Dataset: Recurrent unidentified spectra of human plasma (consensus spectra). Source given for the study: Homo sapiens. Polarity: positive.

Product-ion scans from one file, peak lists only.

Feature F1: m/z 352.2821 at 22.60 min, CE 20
352.2821 1000

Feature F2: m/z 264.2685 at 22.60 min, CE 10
264.2687 1000

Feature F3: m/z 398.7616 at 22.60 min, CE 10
398.7616 1000; 361.2240 10; 360.2207 59; 338.2080 31; 337.2047 185; 320.1975 33; 319.1940 202

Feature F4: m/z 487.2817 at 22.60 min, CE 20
487.2816 1000; 458.2464 24; 457.7449 62; 450.2974 33; 105.1097 23; 104.1064 518

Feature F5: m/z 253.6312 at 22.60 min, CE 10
240.0995 416; 235.2055 325; 235.1693 1000; 235.1327 188; 231.0315 620; 212.0496 147; 211.1228 794; 197.1535 596; 178.2294 345; 104.1070 300

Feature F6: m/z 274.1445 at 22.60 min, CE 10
274.1440 1000; 268.9116 14; 263.1383 216; 254.1329 282; 240.0997 15; 233.9666 24; 228.9611 13; 228.9098 17; 210.9508 22; 104.1068 15

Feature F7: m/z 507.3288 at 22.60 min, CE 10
507.3634 17; 507.3285 1000; 507.2930 14; 506.3598 79

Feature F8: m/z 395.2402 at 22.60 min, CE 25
395.2405 1000; 371.2100 7; 354.2033 9; 353.1994 15; 336.2230 6; 335.2193 64; 184.0733 29

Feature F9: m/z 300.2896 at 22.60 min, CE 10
300.2896 1000

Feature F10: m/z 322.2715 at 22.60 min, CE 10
322.2715 1000

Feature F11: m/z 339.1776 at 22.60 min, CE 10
339.1776 1000; 299.1161 6; 298.8768 6

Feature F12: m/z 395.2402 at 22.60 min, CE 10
395.2403 1000; 184.0732 8

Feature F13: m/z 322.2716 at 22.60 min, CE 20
322.2716 1000

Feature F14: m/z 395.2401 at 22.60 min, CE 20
395.2404 1000; 335.2192 16; 184.0732 28

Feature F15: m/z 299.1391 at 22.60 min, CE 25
299.1391 1000; 284.1157 41; 271.1442 54; 257.1285 16; 253.8807 45; 240.1256 14; 235.8704 38; 191.8802 18; 133.0859 22; 89.0598 31

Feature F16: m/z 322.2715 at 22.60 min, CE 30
322.2716 1000; 296.2923 11; 126.0516 26

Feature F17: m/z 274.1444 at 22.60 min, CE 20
274.1442 1000; 263.1383 148; 254.1331 273; 240.0995 220; 196.1121 90; 189.0545 95; 184.0732 202; 169.0453 483; 158.0391 147; 104.1069 250

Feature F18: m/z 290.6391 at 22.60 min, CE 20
273.1846 83; 244.8819 85; 240.0995 1000; 184.0733 379; 104.1070 346; 95.0856 92; 86.0965 123; 85.1012 80; 71.0856 124; 57.0700 78

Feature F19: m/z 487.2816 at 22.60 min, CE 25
487.2818 716; 458.2466 83; 457.7448 205; 450.2975 90; 105.1085 41; 104.1052 1000

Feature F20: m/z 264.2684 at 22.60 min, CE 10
264.2685 1000

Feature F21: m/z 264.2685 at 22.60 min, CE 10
264.2686 1000

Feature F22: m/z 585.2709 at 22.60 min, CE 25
585.2690 75; 345.1446 488; 299.1373 44; 254.1402 130; 253.1335 1000; 241.1336 61

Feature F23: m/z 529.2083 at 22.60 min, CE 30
529.2082 1000; 511.1975 543; 483.2027 481; 299.1025 458; 295.1076 368; 255.1128 429; 229.0971 596; 189.1022 333; 184.0732 442; 172.0756 515

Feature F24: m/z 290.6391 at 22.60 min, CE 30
240.0994 803; 184.0730 1000; 181.0256 242; 124.9994 224; 104.1066 534; 95.0851 310; 86.0960 678; 81.0694 241; 71.0851 408; 57.0694 271

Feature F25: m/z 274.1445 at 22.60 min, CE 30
228.9785 246; 184.0733 1000; 169.0454 802; 149.0122 271; 131.0016 257; 104.1071 780; 86.0965 247; 71.0855 287; 57.0699 316; 56.9648 264

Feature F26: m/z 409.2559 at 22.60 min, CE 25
409.2560 1000; 368.3884 6; 184.0733 27

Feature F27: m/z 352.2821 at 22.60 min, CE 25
352.2823 1000; 72.0807 10

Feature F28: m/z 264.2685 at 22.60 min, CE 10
264.2686 1000

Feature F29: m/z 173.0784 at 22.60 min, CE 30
173.0784 477; 149.9404 500; 148.9771 1000; 131.9744 386; 130.9665 487; 125.9611 740; 122.0193 999; 107.9505 438; 90.9033 757; 59.0729 372

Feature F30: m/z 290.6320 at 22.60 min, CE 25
273.0060 291; 248.9023 430; 186.9927 178; 184.0734 678; 158.0239 1000; 149.0185 250; 95.0856 308; 85.1013 274; 71.0857 454; 57.0700 379

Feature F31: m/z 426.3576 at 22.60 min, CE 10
426.3577 1000

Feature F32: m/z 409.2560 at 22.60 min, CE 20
409.2561 1000; 368.3884 8; 184.0734 39

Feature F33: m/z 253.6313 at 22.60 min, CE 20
212.0491 634; 193.1221 559; 188.0127 1000; 184.0731 432; 173.9971 418; 169.0450 936; 159.9811 444; 158.0387 402; 109.1005 441; 95.0849 437

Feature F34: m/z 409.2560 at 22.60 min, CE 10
409.2561 1000; 368.3889 7; 328.0523 6; 184.0734 7

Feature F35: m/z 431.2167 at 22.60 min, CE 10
431.2167 1000; 430.3776 8

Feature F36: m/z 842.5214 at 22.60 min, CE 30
796.5157 325; 737.4421 215; 586.2803 484; 575.5021 451; 502.3275 1000; 478.3275 805; 286.0340 198; 268.0233 266; 184.0706 211; 86.0934 733

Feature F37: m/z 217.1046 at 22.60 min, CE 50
148.9769 70; 137.9875 208; 131.9743 84; 128.0032 67; 114.9716 237; 113.9637 128; 90.9478 120; 72.9372 126; 56.9648 80; 55.9345 1000

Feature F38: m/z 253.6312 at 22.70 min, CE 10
240.0994 206; 235.2057 627; 235.1694 200; 235.1330 347; 217.1951 314; 212.0494 1000; 188.0128 142; 169.0454 223; 104.1067 154; 95.0853 201

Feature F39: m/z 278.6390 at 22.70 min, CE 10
270.1356 199; 261.2210 361; 261.1599 158; 256.0030 162; 254.9943 151; 240.0993 1000; 205.0854 172; 167.0339 163; 149.0229 674; 104.1067 881

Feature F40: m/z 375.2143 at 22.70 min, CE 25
375.2143 1000; 353.1627 15; 335.1674 93; 334.1706 19; 334.1405 39; 311.1890 28; 194.0809 58; 184.0731 25; 126.0215 13; 95.0851 11

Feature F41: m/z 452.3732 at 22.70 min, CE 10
452.3730 1000; 312.2614 7; 311.2578 53; 184.0731 8; 116.0707 13

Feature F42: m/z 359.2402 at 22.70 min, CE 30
359.2404 1000

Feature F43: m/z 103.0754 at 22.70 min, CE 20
103.0754 131; 95.0492 66; 87.0679 247; 85.0285 61; 79.0179 108; 70.0126 60; 60.0445 144; 59.0492 1000; 56.9649 220

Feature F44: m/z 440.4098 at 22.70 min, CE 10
440.4097 1000; 315.1801 8

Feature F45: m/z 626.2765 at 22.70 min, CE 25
580.2709 101; 524.2446 82; 341.1786 106; 104.1070 1000; 86.0964 66

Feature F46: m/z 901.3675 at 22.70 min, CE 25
901.3675 647; 625.2459 397; 557.2195 459; 539.2091 746; 471.1825 569; 453.1719 1000; 385.1457 325; 367.1350 858; 281.0981 528; 184.0717 313

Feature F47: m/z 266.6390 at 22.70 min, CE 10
249.1849 391; 243.9220 1000; 240.0994 336; 239.1489 162; 225.9114 293; 225.1847 161; 220.9059 344

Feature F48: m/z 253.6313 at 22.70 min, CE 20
240.0996 284; 184.0733 1000; 169.0453 527; 158.0392 572; 109.1012 328; 104.1070 651; 95.0856 430; 81.0699 363; 71.0855 274; 57.0699 397

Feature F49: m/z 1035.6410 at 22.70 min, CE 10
1035.6395 1000; 597.4234 51; 564.3053 14; 543.3273 18; 542.3231 157; 518.3230 21; 495.3273 15; 494.3232 199; 184.0725 28; 104.1062 79

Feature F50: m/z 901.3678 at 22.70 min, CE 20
901.3674 1000; 625.2465 78; 557.2206 106; 539.2102 151; 471.1837 153; 453.1731 198; 385.1467 56; 367.1363 103; 281.0993 49; 184.0733 128

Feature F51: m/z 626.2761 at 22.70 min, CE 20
626.2764 300; 581.2740 69; 580.2707 509; 524.2445 161; 521.1973 60; 477.1713 41; 184.0729 57; 104.1066 1000

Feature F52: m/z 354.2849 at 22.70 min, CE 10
354.2853 321; 175.1329 49; 103.0752 1000

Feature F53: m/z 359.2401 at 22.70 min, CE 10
359.2403 1000

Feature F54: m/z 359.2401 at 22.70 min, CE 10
359.2404 1000

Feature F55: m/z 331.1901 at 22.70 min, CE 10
331.1899 1000; 313.2178 20; 313.1797 18; 289.9259 11; 289.8889 8; 285.9089 8; 284.8833 12; 275.1281 8; 267.8990 20; 266.8730 15

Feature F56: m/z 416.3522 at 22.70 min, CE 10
416.3522 1000; 393.1944 9; 376.1871 5; 375.1843 28; 357.2785 20; 357.1736 11; 263.2370 15; 155.0103 6

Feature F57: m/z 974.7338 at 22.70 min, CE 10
974.7335 1000; 780.5502 6; 540.3031 17; 104.1023 56

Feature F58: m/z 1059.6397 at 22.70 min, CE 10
1059.6396 1000; 645.4241 48; 621.4236 48; 565.3099 11; 564.3065 34; 542.3236 167; 519.3280 8; 518.3238 175; 104.1071 103

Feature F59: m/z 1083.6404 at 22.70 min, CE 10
1083.6396 1000; 645.4234 86; 543.3270 27; 542.3239 328; 104.1070 39

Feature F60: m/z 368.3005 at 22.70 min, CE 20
368.3006 312; 309.2785 69; 175.1321 118; 119.0693 42; 103.0744 1000

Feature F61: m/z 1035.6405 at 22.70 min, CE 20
543.3265 88; 542.3231 696; 524.3127 44; 518.3231 92; 495.3264 63; 494.3230 620; 184.0721 1000; 104.1057 306; 86.0952 52

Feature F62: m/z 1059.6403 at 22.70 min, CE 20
543.3273 107; 542.3239 917; 524.3132 58; 519.3272 109; 518.3238 1000; 500.3132 59; 184.0734 315; 104.1071 767; 86.0966 40

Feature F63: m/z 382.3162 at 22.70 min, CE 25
359.2104 44; 119.0705 54; 103.0756 1000; 87.0443 54; 59.0495 84; 58.0654 45

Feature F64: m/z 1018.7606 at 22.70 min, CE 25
1018.7600 1000; 780.6174 154; 692.5648 144; 648.5392 183; 604.5120 187; 560.4858 365; 516.4595 208; 472.4330 186; 184.0690 193; 104.1024 182

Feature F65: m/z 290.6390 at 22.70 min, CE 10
282.1357 217; 273.1849 114; 240.0995 1000; 184.0732 212; 104.1068 986

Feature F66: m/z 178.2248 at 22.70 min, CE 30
172.9522 206; 155.9747 133; 145.9903 251; 137.9875 130; 132.9587 248; 127.9797 293; 119.0854 109; 114.9714 1000; 109.9691 100; 55.9342 567

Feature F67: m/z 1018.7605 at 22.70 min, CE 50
324.3589 323; 322.3433 283; 296.3275 146; 114.0868 469; 89.0551 276; 86.0918 733; 84.0761 430; 72.0761 312; 70.0604 1000; 57.0651 160

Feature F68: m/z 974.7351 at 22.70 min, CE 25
974.7339 1000; 736.5910 204; 648.5374 119; 604.5124 170; 560.4855 360; 516.4588 186; 472.4332 217; 184.0693 758; 104.1026 998; 86.0918 130

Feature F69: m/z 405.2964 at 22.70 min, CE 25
337.1296 43; 126.0220 60; 69.0449 1000

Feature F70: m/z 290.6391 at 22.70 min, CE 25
282.1356 169; 254.1225 157; 252.0972 113; 240.0995 808; 184.0732 956; 181.0259 106; 178.0506 112; 169.0453 747; 104.1068 1000; 86.0963 341

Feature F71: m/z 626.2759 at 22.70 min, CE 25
626.2743 61; 580.2709 241; 524.2455 164; 450.1814 130; 341.1792 136; 193.0496 68; 184.0732 119; 149.0232 66; 104.1071 1000; 86.0964 87

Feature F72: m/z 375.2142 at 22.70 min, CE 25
375.2143 1000; 353.1636 82; 334.1416 118; 326.3416 56; 296.1255 122; 194.0811 91; 184.0733 154; 95.0853 78; 81.0695 58; 72.0806 159

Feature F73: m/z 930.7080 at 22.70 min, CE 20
930.7075 1000; 560.4852 21; 540.3034 37; 516.3043 17; 502.3263 24; 328.9924 28; 286.9870 46; 184.0695 96; 104.1029 291; 86.0923 28

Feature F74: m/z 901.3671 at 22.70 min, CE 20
901.3665 1000; 625.2451 32; 557.2187 36; 539.2082 41; 453.1713 27; 184.0697 151; 177.1085 29; 133.0821 59; 104.1030 51; 89.0558 45

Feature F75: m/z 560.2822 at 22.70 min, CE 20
560.2826 621; 487.2483 205; 486.2532 673; 485.2500 667; 333.2618 398; 332.2582 898; 223.0206 615; 177.9991 375; 153.9991 1000; 104.1071 526

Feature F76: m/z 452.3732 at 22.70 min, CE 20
452.3733 1000; 317.1959 26; 311.2580 179; 184.0731 48; 178.2298 30; 163.1322 30; 133.0854 27; 104.1067 52; 85.0282 113; 60.0805 45

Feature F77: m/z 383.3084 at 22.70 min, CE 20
383.3087 1000; 343.1930 8; 336.8956 12; 327.0783 10; 320.1166 7; 184.0731 13; 133.0855 6; 103.0386 7; 89.0593 8; 57.0696 6

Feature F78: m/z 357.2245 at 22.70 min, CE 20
357.2244 1000; 339.2676 13; 335.1884 12; 317.1786 74; 293.8979 10; 128.0705 26; 105.0792 12; 104.1070 20; 104.0785 21; 103.0752 54

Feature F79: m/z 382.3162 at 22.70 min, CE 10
382.3162 1000; 284.2950 6; 175.1329 14; 103.0754 45

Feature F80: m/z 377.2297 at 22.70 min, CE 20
377.2297 1000; 376.2178 18

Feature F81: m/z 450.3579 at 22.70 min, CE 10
450.3549 341; 450.2981 1000

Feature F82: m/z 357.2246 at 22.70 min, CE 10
357.2242 1000; 339.2659 56; 335.1889 36; 317.1785 167; 177.1366 174; 176.1353 217; 175.1319 223; 105.0780 168; 104.0774 345; 103.0742 802

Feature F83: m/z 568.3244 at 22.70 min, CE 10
568.3246 902; 412.2090 293; 411.2012 147; 384.2098 95; 383.2064 1000; 368.1828 139; 299.1124 651; 184.0729 235; 104.1066 107; 59.0726 155

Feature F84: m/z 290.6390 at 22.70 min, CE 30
240.0996 372; 184.0732 1000; 169.0453 476; 131.0014 146; 124.9996 132; 104.1068 841; 93.0697 128; 91.0540 134; 86.0962 432; 67.0540 141

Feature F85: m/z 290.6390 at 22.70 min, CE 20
282.1356 264; 254.1225 188; 252.0972 66; 241.1030 72; 240.0995 1000; 184.0732 740; 169.0453 354; 158.0390 82; 104.1068 923; 86.0962 187

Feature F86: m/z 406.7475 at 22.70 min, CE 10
406.7477 806; 385.2796 44; 376.1931 94; 336.1694 180; 335.1662 1000; 334.1710 55; 329.1768 78

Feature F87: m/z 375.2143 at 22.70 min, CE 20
375.2143 1000; 353.1627 11; 335.1669 8; 334.1406 22; 311.1890 9; 194.0809 10; 184.0730 10

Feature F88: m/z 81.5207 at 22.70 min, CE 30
79.0543 262; 79.0180 106; 67.0416 54; 56.9648 1000; 55.0542 61; 54.0338 448; 53.0386 176

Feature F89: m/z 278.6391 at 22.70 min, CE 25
240.0993 1000; 184.0732 857; 169.0453 641; 158.0390 169; 149.0232 301; 104.1068 893; 95.0854 195; 86.0962 374; 81.0697 194; 67.0540 133

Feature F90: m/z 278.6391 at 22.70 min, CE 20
270.1356 150; 261.2212 99; 240.0994 1000; 184.0731 478; 169.0452 326; 158.0390 95; 149.0232 234; 104.1067 749; 95.0852 106; 86.0962 136

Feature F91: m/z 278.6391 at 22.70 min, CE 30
240.0991 547; 184.0732 1000; 169.0452 461; 149.0230 277; 104.1068 817; 95.0853 253; 86.0962 521; 81.0696 255; 67.0540 217; 56.9645 198

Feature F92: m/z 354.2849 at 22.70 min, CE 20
103.0750 1000

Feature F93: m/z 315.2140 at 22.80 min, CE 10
315.2138 1000; 297.1232 14; 268.9113 17; 250.9006 13; 209.1168 13; 177.1118 6; 165.0907 21; 133.0856 23; 121.0644 9; 89.0593 12

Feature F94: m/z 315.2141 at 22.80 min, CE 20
315.2140 1000; 297.1234 17; 268.9116 15; 255.1127 20; 250.9009 11; 229.0757 8; 165.0907 18; 133.0856 14; 121.0644 36; 89.0593 23

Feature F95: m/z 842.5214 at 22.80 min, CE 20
842.5207 1000; 796.5157 216; 586.2803 260; 575.5020 133; 562.2805 60; 502.3274 210; 478.3274 357; 268.0233 64; 184.0705 116; 86.0932 61

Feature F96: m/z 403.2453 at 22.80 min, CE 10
403.2453 1000; 385.3464 6

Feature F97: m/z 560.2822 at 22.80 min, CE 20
560.2839 269; 485.2501 402; 333.2615 115; 332.2583 917; 304.2634 163; 298.0526 233; 223.0205 665; 177.9991 476; 153.9991 1000; 104.1070 155

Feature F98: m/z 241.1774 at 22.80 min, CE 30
241.1774 1000; 172.9520 234; 159.9688 70; 154.9415 230; 136.9308 201; 131.9739 202; 124.9995 145; 118.9202 83; 115.9790 143; 86.0960 129

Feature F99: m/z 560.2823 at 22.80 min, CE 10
560.2825 1000; 486.2533 29; 485.2500 199; 332.2583 57; 298.0524 11; 223.0203 23; 153.9990 42

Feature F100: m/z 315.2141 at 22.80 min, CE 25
315.2140 1000; 297.1234 12; 268.9115 8; 255.1126 37; 229.0756 8; 184.0730 10; 165.0906 14; 133.0855 9; 121.0643 54; 89.0592 28

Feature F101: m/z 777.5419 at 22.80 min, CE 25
777.5377 224; 649.9234 250; 649.4217 354; 575.5021 302; 503.3310 229; 502.3276 1000; 479.3310 189; 478.3276 882; 184.0708 285; 86.0937 181

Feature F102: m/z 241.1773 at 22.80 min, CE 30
241.1775 867; 195.9682 186; 190.9628 619; 172.9522 1000; 154.9417 266; 136.9311 173; 131.9743 148; 124.9998 229; 89.0598 115; 86.0965 214

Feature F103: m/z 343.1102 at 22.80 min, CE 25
320.0944 87; 279.0677 528; 258.0938 232; 256.0781 177; 241.0420 141; 235.0777 777; 233.0621 1000; 215.0515 917; 133.0855 74; 89.0592 89

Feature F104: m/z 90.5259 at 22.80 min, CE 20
88.0231 44; 72.0808 1000; 65.0386 73; 60.0444 57; 56.9648 153

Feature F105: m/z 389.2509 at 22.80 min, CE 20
389.2507 1000; 371.2572 10; 371.2264 22; 349.1093 19; 184.0726 17; 177.1115 15; 164.9293 11; 133.0852 33; 126.0211 15; 89.0589 26

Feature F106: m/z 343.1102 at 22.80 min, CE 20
320.0942 408; 302.0834 143; 280.0707 76; 279.0676 1000; 258.0937 542; 256.0780 108; 235.0777 740; 233.0621 442; 215.0515 300; 133.0856 72

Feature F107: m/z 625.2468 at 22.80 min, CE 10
625.5142 9; 625.2467 1000

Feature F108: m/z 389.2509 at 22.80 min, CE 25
389.2506 1000; 348.1557 9; 184.0727 26; 177.1116 10; 164.9294 24; 133.0853 34; 126.0212 14; 95.0848 11; 89.0590 39; 81.0692 10

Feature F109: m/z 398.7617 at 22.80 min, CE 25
361.2242 67; 360.2208 375; 338.2081 158; 337.2047 1000; 320.1975 107; 319.1941 682; 313.2047 55; 184.0727 73; 86.0957 106

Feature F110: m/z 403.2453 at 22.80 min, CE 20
403.2452 1000; 385.2349 12; 184.0734 27; 165.0910 9; 139.0367 13; 133.0859 7; 121.0649 12; 89.0599 9

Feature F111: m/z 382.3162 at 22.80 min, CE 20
382.3160 652; 340.3577 88; 285.2982 90; 284.2947 711; 266.2844 260; 257.1900 331; 239.1796 88; 184.0733 262; 104.1070 99; 103.0754 1000

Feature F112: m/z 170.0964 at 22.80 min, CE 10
170.0964 1000; 146.0299 7; 88.9526 7

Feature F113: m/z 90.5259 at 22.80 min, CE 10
88.0231 152; 87.0040 57; 72.0808 1000; 65.0385 44; 60.0444 115; 56.9648 119

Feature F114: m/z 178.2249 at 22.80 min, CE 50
172.9523 115; 138.0340 128; 136.0548 92; 132.9586 142; 114.9714 106; 91.0540 104; 79.0539 83; 68.9424 187; 56.9644 79; 55.9340 1000

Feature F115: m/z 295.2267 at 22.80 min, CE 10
295.2264 1000; 278.2194 31; 277.2164 282; 277.1798 24; 275.1392 73; 273.0061 50; 259.2056 25; 246.1200 38; 184.0734 213; 183.0340 19

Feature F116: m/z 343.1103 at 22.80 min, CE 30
279.0677 86; 256.0781 110; 241.0421 188; 235.0777 242; 233.0621 597; 216.0546 64; 215.0515 1000; 89.0592 45

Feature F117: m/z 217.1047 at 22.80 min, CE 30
217.1047 1000; 211.0263 60; 195.0113 49; 193.0158 211; 176.9719 47; 153.9368 62; 119.0855 53; 117.0699 105; 116.9845 46; 114.9716 166

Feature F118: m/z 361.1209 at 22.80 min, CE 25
338.1049 439; 337.2049 127; 320.0943 175; 294.1152 1000; 292.0994 170; 276.1046 427; 173.0008 123; 131.9743 189; 119.0857 259; 115.9794 126
